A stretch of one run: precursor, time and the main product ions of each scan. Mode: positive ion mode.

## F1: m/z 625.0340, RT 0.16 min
Top [> 60 %]: m/z 622.0291
Mid [5–25 %]: m/z 540.0063	623.0313
Low [≤ 5 %]: m/z 477.9899	558.0152

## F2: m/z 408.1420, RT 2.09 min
Top [> 60 %]: m/z 232.0721	241.0766
High [25–60 %]: m/z 204.0627	217.0696	320.1059
Mid [5–25 %]: m/z 144.0358	149.0817	153.0415	166.0440	175.0492	194.0788	195.0862	210.0765	223.0666	235.0800	269.0569	273.0488	287.0669

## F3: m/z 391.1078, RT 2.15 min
Top [> 60 %]: m/z 195.0872
Mid [5–25 %]: m/z 138.0671	163.0402	196.0860
Low [≤ 5 %]: m/z 149.0187	269.0522

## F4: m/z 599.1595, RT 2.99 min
Top [> 60 %]: m/z 599.1569
Mid [5–25 %]: m/z 293.0664	347.1009	437.0939	455.1202	597.1811

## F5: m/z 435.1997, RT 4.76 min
Top [> 60 %]: m/z 435.2001
High [25–60 %]: m/z 273.1433
Mid [5–25 %]: m/z 433.2164
Low [≤ 5 %]: m/z 433.1718

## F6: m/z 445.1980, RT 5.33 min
Top [> 60 %]: m/z 445.1985
Mid [5–25 %]: m/z 334.1537	352.1675

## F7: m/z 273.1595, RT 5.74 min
Top [> 60 %]: m/z 200.1436	256.2647
High [25–60 %]: m/z 88.0752	106.0867	230.2457

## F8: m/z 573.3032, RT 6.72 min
Top [> 60 %]: m/z 313.2741
Mid [5–25 %]: m/z 155.0085	314.2773
Low [≤ 5 %]: m/z 98.9836

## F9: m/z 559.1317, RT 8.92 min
Top [> 60 %]: m/z 559.1306
Mid [5–25 %]: m/z 559.4144

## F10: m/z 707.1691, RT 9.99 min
Top [> 60 %]: m/z 707.1685

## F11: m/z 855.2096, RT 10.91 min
Top [> 60 %]: m/z 855.2083
Mid [5–25 %]: m/z 226.9482

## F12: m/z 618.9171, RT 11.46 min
Top [> 60 %]: m/z 540.0070
High [25–60 %]: m/z 476.0013	477.9893	558.0145
Mid [5–25 %]: m/z 152.9614	216.9175	253.9274	287.9464	295.8996	368.9523	393.9742	413.9840	415.9763	455.9843	615.5879	616.5825

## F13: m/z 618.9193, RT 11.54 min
Top [> 60 %]: m/z 540.0087
High [25–60 %]: m/z 477.9895	558.0189
Mid [5–25 %]: m/z 237.9807	317.8734	329.9590	351.9597	393.9684	415.9706	455.9875	475.9955	615.5849

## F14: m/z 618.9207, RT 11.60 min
Top [> 60 %]: m/z 540.0076	558.0178
High [25–60 %]: m/z 152.9647	415.9704
Mid [5–25 %]: m/z 289.9432	351.9593	368.9492	393.9697	455.9933	476.0062	477.9887

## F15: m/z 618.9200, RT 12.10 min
Top [> 60 %]: m/z 540.0045	615.5814	616.5831
High [25–60 %]: m/z 477.9903	558.0203
Mid [5–25 %]: m/z 152.9617	235.9705	269.9402	393.9717	413.9791	415.9688	455.9810	475.9906

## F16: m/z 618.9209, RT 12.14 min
Top [> 60 %]: m/z 540.0040	615.5814
High [25–60 %]: m/z 558.0105	616.5745
Mid [5–25 %]: m/z 152.9659	173.9864	195.9794	237.9800	289.9420	368.9549	413.9847	415.9796	475.9911	477.9893

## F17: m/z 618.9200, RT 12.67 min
Top [> 60 %]: m/z 540.0099
High [25–60 %]: m/z 368.9511	477.9941	558.0151	615.5861	616.5793
Mid [5–25 %]: m/z 87.9766	90.9771	393.9744	413.9751	436.9409	455.9890

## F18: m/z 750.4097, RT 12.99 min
Top [> 60 %]: m/z 709.3811
High [25–60 %]: m/z 710.3846	711.3834	712.3873
Mid [5–25 %]: m/z 295.8983	317.8764	368.9538	541.9283

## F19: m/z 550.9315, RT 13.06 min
Top [> 60 %]: m/z 195.9716	368.9503

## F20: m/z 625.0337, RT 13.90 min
Top [> 60 %]: m/z 622.0289
Mid [5–25 %]: m/z 540.0060	623.0314
Low [≤ 5 %]: m/z 558.0165

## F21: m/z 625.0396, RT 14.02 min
Top [> 60 %]: m/z 622.0291
Mid [5–25 %]: m/z 540.0062	623.0325
Low [≤ 5 %]: m/z 477.9888

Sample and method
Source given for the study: food metagenome
MS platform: maXis
Run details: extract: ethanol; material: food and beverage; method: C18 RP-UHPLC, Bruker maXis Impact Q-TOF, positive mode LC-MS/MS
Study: Global Foodomics dataset 3500
